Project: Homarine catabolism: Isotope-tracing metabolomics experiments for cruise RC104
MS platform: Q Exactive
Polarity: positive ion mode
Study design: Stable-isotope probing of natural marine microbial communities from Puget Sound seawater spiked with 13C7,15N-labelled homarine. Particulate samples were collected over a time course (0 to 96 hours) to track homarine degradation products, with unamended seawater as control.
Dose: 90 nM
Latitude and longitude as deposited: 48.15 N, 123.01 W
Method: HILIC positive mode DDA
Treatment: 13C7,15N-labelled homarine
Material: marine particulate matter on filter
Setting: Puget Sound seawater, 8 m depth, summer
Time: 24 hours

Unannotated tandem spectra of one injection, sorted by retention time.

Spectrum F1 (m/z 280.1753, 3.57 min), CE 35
strong (>30%): 96.926 120.081 136.076 149.023 239.139

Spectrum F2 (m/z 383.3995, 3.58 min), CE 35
strong (>30%): 128.954 193.133 220.141 313.176
medium (5-30%): 52.919 69.910 110.007 132.054 142.185 180.231 277.993 338.343 377.429

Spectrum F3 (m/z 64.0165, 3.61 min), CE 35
strong (>30%): 51.194 55.576 64.019

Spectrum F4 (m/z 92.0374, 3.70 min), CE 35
strong (>30%): 52.019
medium (5-30%): 65.027 79.115 92.037

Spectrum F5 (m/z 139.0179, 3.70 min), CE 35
strong (>30%): 121.040
medium (5-30%): 56.966 93.045
weak (<5%): 111.092

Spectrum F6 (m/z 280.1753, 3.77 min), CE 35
strong (>30%): 63.073 72.081 120.081 133.061 217.108 239.139 272.915

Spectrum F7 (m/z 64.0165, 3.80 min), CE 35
strong (>30%): 61.116 64.019

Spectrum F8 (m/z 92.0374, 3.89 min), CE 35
strong (>30%): 52.019
medium (5-30%): 65.027 66.022 73.927 73.993 88.063 92.037

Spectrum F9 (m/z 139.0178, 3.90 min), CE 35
strong (>30%): 121.040
medium (5-30%): 56.966

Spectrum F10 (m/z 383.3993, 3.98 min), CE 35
strong (>30%): 193.134 365.207
medium (5-30%): 60.021 68.970 83.936 89.910 128.954 270.270 301.998 313.175 352.381

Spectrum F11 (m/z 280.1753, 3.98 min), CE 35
strong (>30%): 55.022 64.966 72.082 77.875 116.901 120.081 149.023 193.133 222.204 226.817 239.139 248.188

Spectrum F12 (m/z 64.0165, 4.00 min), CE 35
strong (>30%): 59.874 59.905 62.254 64.019

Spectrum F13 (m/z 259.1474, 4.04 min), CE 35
strong (>30%): 57.071 114.092 144.081 173.132 189.127 199.149 201.991 204.104 208.803 217.159 231.175 251.899 255.040

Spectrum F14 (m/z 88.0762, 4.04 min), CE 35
strong (>30%): 70.066 88.076
medium (5-30%): 71.050

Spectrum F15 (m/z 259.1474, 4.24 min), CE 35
strong (>30%): 57.071 83.984 86.123 93.071 114.092 133.101 149.096 171.117 175.111 189.091 189.127 203.107 213.164 217.159 231.174

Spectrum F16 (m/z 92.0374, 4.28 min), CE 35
strong (>30%): 52.019
medium (5-30%): 65.027 66.022 73.874 73.947 77.107 81.980

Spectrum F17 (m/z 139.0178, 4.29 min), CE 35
strong (>30%): 121.040
medium (5-30%): 56.966

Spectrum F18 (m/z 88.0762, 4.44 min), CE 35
strong (>30%): 70.066 88.076
weak (<5%): 71.050

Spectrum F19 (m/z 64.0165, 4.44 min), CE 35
strong (>30%): 64.019

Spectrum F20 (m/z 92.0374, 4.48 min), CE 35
strong (>30%): 52.019
medium (5-30%): 65.027 73.967 92.037

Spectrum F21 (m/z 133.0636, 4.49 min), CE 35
strong (>30%): 59.022 65.074 76.873 98.093 105.070 119.924 126.060 133.064

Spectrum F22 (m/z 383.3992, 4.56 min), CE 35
strong (>30%): 145.086 193.134
medium (5-30%): 84.067 87.947 88.071 128.954 158.010 251.893 330.851 339.331 365.207 380.395

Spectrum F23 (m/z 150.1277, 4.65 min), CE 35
strong (>30%): 150.128
weak (<5%): 135.104

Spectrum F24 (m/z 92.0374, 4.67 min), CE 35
strong (>30%): 52.019
medium (5-30%): 65.027 68.026 92.037

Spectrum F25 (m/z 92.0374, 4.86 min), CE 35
strong (>30%): 52.019
medium (5-30%): 63.974 65.027 67.923 92.037

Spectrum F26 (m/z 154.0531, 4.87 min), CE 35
strong (>30%): 58.066 154.053
medium (5-30%): 72.082
weak (<5%): 59.074

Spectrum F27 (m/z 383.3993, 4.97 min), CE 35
strong (>30%): 193.134 215.916 215.929 313.176
medium (5-30%): 87.937 165.139 195.938 291.253 348.671

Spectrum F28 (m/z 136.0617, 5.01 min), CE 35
strong (>30%): 136.062
weak (<5%): 119.035

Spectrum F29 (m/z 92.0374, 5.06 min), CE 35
strong (>30%): 52.019
medium (5-30%): 65.027 74.028 74.963

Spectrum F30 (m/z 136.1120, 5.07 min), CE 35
strong (>30%): 119.036 136.112
